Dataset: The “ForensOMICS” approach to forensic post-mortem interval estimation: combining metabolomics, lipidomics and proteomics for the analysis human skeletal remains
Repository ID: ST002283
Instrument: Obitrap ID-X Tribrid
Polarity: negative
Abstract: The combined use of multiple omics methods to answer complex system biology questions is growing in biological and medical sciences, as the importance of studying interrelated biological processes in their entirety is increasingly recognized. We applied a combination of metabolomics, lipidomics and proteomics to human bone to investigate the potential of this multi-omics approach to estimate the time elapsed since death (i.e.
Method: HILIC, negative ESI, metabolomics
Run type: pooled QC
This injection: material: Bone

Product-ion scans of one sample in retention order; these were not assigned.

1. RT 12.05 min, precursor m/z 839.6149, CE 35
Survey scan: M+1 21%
- strong (above 10% of base peak): 94.111, 122.871, 137.852, 142.925, 197.963, 231.290, 313.807, 331.275, 392.687, 470.552, 521.738, 701.566, 703.558, 761.012, 793.610

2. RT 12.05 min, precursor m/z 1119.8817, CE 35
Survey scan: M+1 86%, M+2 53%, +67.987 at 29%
- weak (below 10%): 107.847, 112.882, 112.887, 118.017, 128.933, 162.937
- strong (above 10% of base peak): 194.806, 384.133, 418.703, 636.154, 692.208, 762.421, 941.781, 942.784, 1097.097

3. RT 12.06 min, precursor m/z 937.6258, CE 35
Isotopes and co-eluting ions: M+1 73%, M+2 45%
- weak (below 10%): 159.825, 231.966, 298.964, 495.580, 869.931, 921.977
- strong (above 10% of base peak): 760.525, 892.621

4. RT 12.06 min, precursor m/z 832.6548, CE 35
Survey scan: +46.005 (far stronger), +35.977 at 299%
- strong (above 10% of base peak): 104.008, 128.057, 149.109, 149.848, 241.034, 266.170, 353.857, 561.972, 574.763, 649.063, 700.559, 742.605, 786.443, 791.620, 832.655

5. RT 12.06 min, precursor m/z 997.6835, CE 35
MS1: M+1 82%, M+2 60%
- strong (above 10% of base peak): 99.857, 248.160, 285.295, 301.219, 311.915, 318.698, 344.412, 498.959, 536.503, 547.580, 552.532, 556.621, 583.875, 801.198, 819.581, 891.626

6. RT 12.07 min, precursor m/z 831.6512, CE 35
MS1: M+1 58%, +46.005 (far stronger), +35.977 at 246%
- strong (above 10% of base peak): 103.985, 112.985, 153.133, 158.990, 172.022, 175.922, 182.107, 346.906, 687.945, 699.556, 741.603

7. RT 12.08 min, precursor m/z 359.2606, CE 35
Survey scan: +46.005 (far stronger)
- strong (above 10% of base peak): 154.898, 164.926, 275.880, 281.952, 313.256, 314.761, 331.266

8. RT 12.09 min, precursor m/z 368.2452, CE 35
- strong (above 10% of base peak): 66.075, 68.016, 77.959, 120.146, 122.145, 219.847, 224.076, 247.758, 249.237, 296.097, 324.092

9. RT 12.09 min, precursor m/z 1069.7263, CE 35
- strong (above 10% of base peak): 117.985, 126.991, 135.832, 168.218, 179.181, 188.124, 220.066, 293.733, 293.751, 330.238, 437.790, 468.269, 617.626, 849.526, 892.621, 934.672, 969.849, 1024.733

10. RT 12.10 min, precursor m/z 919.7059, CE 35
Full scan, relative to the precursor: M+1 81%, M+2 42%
- weak (below 10%): 609.506, 610.509, 628.522
- strong (above 10% of base peak): 741.604, 742.606, 874.702

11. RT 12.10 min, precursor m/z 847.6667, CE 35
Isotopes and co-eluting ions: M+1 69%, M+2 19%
- weak (below 10%): 105.861, 120.068, 136.148, 234.918, 513.018, 516.574, 559.537
- strong (above 10% of base peak): 414.374, 501.224, 551.239, 625.395, 627.517, 649.095, 669.565, 801.661

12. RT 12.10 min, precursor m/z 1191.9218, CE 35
- strong (above 10% of base peak): 250.830, 312.090, 372.946, 421.760, 513.175, 561.828, 628.523, 646.073, 786.284, 998.790, 1014.824, 1056.867

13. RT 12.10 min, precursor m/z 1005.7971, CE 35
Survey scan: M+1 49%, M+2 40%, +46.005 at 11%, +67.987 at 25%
- weak (below 10%): 104.912, 121.944, 122.085, 129.983, 136.139, 143.099, 145.013, 150.100, 158.104, 188.082, 298.085, 591.308, 687.848
- strong (above 10% of base peak): 941.780

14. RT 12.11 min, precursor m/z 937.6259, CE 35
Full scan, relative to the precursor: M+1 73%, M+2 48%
- weak (below 10%): 106.882, 122.082, 147.950, 149.138, 161.111, 173.822, 177.937, 496.212, 708.231
- strong (above 10% of base peak): 760.528, 892.623

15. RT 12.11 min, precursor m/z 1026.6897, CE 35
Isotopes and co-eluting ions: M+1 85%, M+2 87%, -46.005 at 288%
- strong (above 10% of base peak): 112.121, 124.916, 172.952, 175.109, 296.955, 374.379, 891.622, 981.685

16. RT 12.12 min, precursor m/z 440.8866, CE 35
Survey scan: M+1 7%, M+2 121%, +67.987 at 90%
- weak (below 10%): 263.832, 269.249
- strong (above 10% of base peak): 146.960, 174.955, 304.912

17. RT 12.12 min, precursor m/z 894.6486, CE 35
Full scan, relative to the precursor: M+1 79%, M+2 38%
- strong (above 10% of base peak): 113.083, 116.083, 180.901, 185.218, 284.745, 320.010, 351.061

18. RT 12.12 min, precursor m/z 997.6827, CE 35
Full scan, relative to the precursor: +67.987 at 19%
- weak (below 10%): 107.017, 108.087, 122.136, 131.154, 134.056, 144.014, 158.989, 162.969, 163.986, 217.263, 877.326, 926.300, 943.782
- strong (above 10% of base peak): 687.485, 777.535, 819.582, 861.626, 891.619

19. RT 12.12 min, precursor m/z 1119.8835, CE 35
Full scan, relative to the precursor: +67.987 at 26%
- weak (below 10%): 122.144, 359.311, 954.149, 1055.864
- strong (above 10% of base peak): 941.780

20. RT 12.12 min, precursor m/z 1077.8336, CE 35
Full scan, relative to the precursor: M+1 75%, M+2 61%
- weak (below 10%): 121.882, 143.816, 159.179, 368.028, 369.987
- strong (above 10% of base peak): 444.992, 765.186, 910.644, 941.782, 942.782

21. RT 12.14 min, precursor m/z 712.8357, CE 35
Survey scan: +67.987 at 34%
- strong (above 10% of base peak): 174.956, 304.915, 376.975, 433.494, 552.812

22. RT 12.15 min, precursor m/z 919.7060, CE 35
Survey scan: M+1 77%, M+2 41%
- weak (below 10%): 610.508, 760.614
- strong (above 10% of base peak): 741.603, 742.606, 874.702

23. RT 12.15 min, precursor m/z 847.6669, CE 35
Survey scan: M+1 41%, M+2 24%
- weak (below 10%): 108.928, 121.855, 122.072, 142.965, 217.778, 220.780, 309.024, 309.784, 321.002, 466.294
- strong (above 10% of base peak): 627.519, 669.565, 741.603, 801.661

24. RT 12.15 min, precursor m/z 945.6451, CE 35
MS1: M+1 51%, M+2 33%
- strong (above 10% of base peak): 111.874, 112.985, 129.997, 134.036, 443.508, 635.647, 710.626, 737.043, 792.395, 819.559

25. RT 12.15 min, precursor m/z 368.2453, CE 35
- strong (above 10% of base peak): 98.132, 102.939, 157.050, 173.132, 199.045, 212.258, 224.076, 230.841, 257.259, 279.127, 296.097, 324.092

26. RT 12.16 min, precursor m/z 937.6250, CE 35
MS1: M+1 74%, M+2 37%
- weak (below 10%): 122.069, 135.951, 192.052, 284.862, 336.858, 441.339, 736.035, 760.521, 802.570
- strong (above 10% of base peak): 892.622

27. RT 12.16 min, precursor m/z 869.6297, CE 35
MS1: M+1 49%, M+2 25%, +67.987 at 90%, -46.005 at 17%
- strong (above 10% of base peak): 91.981, 94.069, 94.906, 141.148, 152.811, 160.019, 313.123, 381.064, 732.545

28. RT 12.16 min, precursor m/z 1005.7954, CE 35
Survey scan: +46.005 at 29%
- weak (below 10%): 134.054, 135.012, 142.823, 160.959, 169.141, 171.870, 364.305, 402.734, 458.001, 526.626, 526.732, 582.076, 588.248, 681.815, 884.550
- strong (above 10% of base peak): 941.780

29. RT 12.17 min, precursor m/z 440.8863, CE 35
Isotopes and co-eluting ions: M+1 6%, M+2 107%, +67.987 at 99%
- weak (below 10%): 80.021, 145.891, 152.106, 152.182, 316.999, 318.021, 338.029, 395.284
- strong (above 10% of base peak): 146.960, 174.955, 304.912

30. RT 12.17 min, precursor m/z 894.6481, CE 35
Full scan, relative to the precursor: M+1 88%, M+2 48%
- strong (above 10% of base peak): 107.994, 115.153, 126.107, 142.852, 169.958, 209.886, 219.193, 276.240, 337.254, 404.454, 546.735, 599.933

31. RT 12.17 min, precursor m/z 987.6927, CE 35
- weak (below 10%): 489.027, 687.483, 699.814, 819.579, 923.774, 949.271
- strong (above 10% of base peak): 941.779

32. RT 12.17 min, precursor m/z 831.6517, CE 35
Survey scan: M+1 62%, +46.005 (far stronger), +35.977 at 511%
- strong (above 10% of base peak): 91.873, 97.997, 103.993, 120.948, 161.900, 211.897, 301.846, 420.238, 699.556, 741.608, 831.652

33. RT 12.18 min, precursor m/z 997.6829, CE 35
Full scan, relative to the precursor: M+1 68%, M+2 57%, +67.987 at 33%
- weak (below 10%): 122.106, 124.145, 219.092, 326.703
- strong (above 10% of base peak): 376.218, 503.882, 819.581, 891.617

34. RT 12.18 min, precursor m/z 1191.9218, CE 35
- strong (above 10% of base peak): 189.127, 222.271, 394.349, 434.354, 572.000, 585.494, 1013.819, 1055.866

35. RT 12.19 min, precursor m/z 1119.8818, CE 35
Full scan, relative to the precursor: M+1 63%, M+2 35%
- weak (below 10%): 105.134, 105.141, 133.105, 323.399, 412.758
- strong (above 10% of base peak): 941.782, 942.784

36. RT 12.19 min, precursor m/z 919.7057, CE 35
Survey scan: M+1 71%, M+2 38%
- weak (below 10%): 609.509, 610.510
- strong (above 10% of base peak): 741.604, 742.607, 874.703

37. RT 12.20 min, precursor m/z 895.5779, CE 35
- strong (above 10% of base peak): 122.105, 122.111, 144.972, 162.081, 206.823, 235.907, 476.212, 759.526, 849.574

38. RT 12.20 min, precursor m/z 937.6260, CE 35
- weak (below 10%): 100.903, 153.079, 249.227, 341.096, 693.792, 732.737, 802.570, 876.590
- strong (above 10% of base peak): 760.529, 892.622

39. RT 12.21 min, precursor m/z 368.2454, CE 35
- strong (above 10% of base peak): 63.055, 101.898, 113.131, 135.024, 148.956, 153.995, 183.049, 189.201, 224.076, 285.924, 296.096, 309.141, 324.092, 352.955

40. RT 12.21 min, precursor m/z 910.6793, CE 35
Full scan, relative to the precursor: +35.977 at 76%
- strong (above 10% of base peak): 104.962, 110.118, 114.996, 159.027, 177.025, 205.182, 274.149, 547.458, 708.768

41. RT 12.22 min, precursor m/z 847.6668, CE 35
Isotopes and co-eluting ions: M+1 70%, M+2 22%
- weak (below 10%): 107.021, 122.012, 177.791, 191.809, 197.007, 204.025, 261.010, 339.096, 560.761, 727.732
- strong (above 10% of base peak): 326.947, 615.523, 627.518, 669.565, 801.661

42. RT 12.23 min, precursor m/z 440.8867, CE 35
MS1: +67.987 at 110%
- weak (below 10%): 183.169, 246.058, 314.019
- strong (above 10% of base peak): 146.960, 174.955, 292.352, 304.912

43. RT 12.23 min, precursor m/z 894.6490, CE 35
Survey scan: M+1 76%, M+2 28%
- strong (above 10% of base peak): 94.929, 108.908, 146.977, 215.806, 222.007, 226.750, 294.195, 328.737, 329.132, 433.132, 437.025, 448.238, 486.731, 734.536

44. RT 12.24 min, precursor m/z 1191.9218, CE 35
- strong (above 10% of base peak): 116.959, 160.094, 173.107, 292.104, 303.247, 408.074, 442.082, 502.387, 565.620, 598.610, 632.568, 1014.821, 1056.868

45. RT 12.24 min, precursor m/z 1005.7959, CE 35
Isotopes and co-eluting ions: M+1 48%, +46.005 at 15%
- weak (below 10%): 150.146, 197.782, 227.838, 256.858, 262.064, 334.685
- strong (above 10% of base peak): 941.781

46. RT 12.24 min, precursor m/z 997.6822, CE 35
- weak (below 10%): 99.879, 125.047, 233.846, 282.142
- strong (above 10% of base peak): 260.012, 286.115, 508.199, 687.490, 819.581, 827.409, 891.617, 943.786

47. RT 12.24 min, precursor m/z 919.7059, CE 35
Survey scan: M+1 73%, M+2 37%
- weak (below 10%): 610.509, 628.520
- strong (above 10% of base peak): 741.604, 742.606, 874.702

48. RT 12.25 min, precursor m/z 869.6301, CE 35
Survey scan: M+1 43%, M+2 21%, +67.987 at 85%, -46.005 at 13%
- strong (above 10% of base peak): 97.898, 101.946, 103.998, 106.975, 115.079, 121.960, 124.915, 192.119, 222.773, 243.074, 251.228, 270.236, 314.662, 406.906, 585.530, 647.501, 675.428, 737.233, 779.585

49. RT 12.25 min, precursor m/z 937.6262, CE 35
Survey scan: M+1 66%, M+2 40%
- weak (below 10%): 109.845, 121.999, 127.857, 200.041, 241.767, 306.894, 319.357, 458.948, 760.525, 802.571, 804.259, 876.593
- strong (above 10% of base peak): 892.622

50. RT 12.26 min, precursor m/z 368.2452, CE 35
- strong (above 10% of base peak): 70.086, 87.898, 155.890, 160.874, 224.076, 246.158, 267.937, 281.123, 296.097, 324.092

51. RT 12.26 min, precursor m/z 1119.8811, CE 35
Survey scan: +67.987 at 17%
- weak (below 10%): 111.848, 146.114, 157.898, 163.949, 170.993, 208.118, 237.757, 262.904, 321.881, 446.264, 567.604, 664.307, 687.487, 698.074, 983.837, 1055.862
- strong (above 10% of base peak): 941.780
